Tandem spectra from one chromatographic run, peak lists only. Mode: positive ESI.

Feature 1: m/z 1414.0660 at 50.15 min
#1 706.6009;80
#2 707.5549;100
#3 708.5459;33
#4 720.5804;11
#5 721.6000;16
#6 722.6121;5
#7 889.6588;5
#8 890.6398;7
#9 1354.0416;3

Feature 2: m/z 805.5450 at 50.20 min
#1 184.0289;79
#2 185.0732;35
#3 345.3418;39
#4 392.4419;33
#5 430.5270;29
#6 459.5245;24
#7 651.8497;100
#8 664.6262;48
#9 707.5853;77
#10 733.3064;32
#11 749.4399;89
#12 773.9261;73
#13 787.5686;82
#14 788.4181;87

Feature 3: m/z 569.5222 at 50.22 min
#1 367.2922;10
#2 513.2567;8
#3 547.0896;28
#4 551.5308;100

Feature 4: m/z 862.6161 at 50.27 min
#1 520.5039;16
#2 538.6297;5
#3 652.5551;3
#4 677.6375;67
#5 678.5897;3
#6 764.6344;4
#7 806.5685;3
#8 844.6282;100
#9 846.4843;3
#10 862.6184;4

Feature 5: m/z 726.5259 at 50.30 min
#1 245.1112;8
#2 385.2400;9
#3 388.4523;4
#4 443.2759;5
#5 563.6753;4
#6 564.5444;4
#7 576.7444;4
#8 666.6052;100
#9 667.7104;5
#10 673.6541;6
#11 681.6365;24
#12 707.5649;11
#13 708.9406;5
#14 719.9131;4

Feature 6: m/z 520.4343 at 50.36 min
#1 256.0786;4
#2 264.2353;100
#3 282.2902;15
#4 490.5205;9
#5 502.4892;69

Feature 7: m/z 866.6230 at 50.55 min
#1 184.0172;7
#2 501.4506;4
#3 558.2161;4
#4 568.2584;6
#5 603.6178;11
#6 681.5907;35
#7 685.8844;3
#8 807.7001;11
#9 808.7278;100
#10 848.8632;4

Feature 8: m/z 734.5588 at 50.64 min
#1 183.9714;100
#2 185.0474;23
#3 186.0339;12
#4 412.0476;4
#5 451.5201;7
#6 468.3189;14
#7 592.2921;3

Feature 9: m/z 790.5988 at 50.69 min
#1 93.0701;5
#2 95.0850;5
#3 117.0687;3
#4 184.0726;100
#5 185.0751;5
#6 292.2993;4
#7 341.3044;10
#8 352.2629;5
#9 370.2706;4
#10 605.5424;6
#11 649.5151;11
#12 651.5299;5
#13 685.9340;4
#14 692.5547;15

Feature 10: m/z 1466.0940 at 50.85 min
#1 732.6063;80
#2 733.5634;100
#3 734.5654;25
#4 746.6019;11
#5 747.6042;17
#6 748.5812;3
#7 915.6222;5
#8 916.6515;7
#9 1406.1030;4

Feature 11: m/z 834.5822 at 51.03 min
#1 184.0306;99
#2 185.0295;30
#3 185.9457;13
#4 227.1459;21
#5 550.1982;10
#6 551.1034;21
#7 607.6435;5
#8 625.5043;13
#9 627.7148;14
#10 649.7145;100
#11 651.6149;17
#12 747.4636;28
#13 816.8796;36

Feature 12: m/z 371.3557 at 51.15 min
#1 147.0163;39
#2 163.1078;31
#3 203.1068;32
#4 221.2523;40
#5 230.2346;44
#6 234.2422;32
#7 244.2018;100
#8 245.2413;34
#9 260.2944;62
#10 261.3111;60
#11 275.3066;76
#12 287.2593;35
#13 288.2570;40
#14 289.1714;59

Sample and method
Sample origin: Mus musculus
Mass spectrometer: LTQ Orbitrap Velos
Extract: MPLEx chloroform/methanol, lipid phase
Material: brain cortex
Time: 6 days
Strain: C57BL/6J
Treatment: wild-type West Nile virus
Method: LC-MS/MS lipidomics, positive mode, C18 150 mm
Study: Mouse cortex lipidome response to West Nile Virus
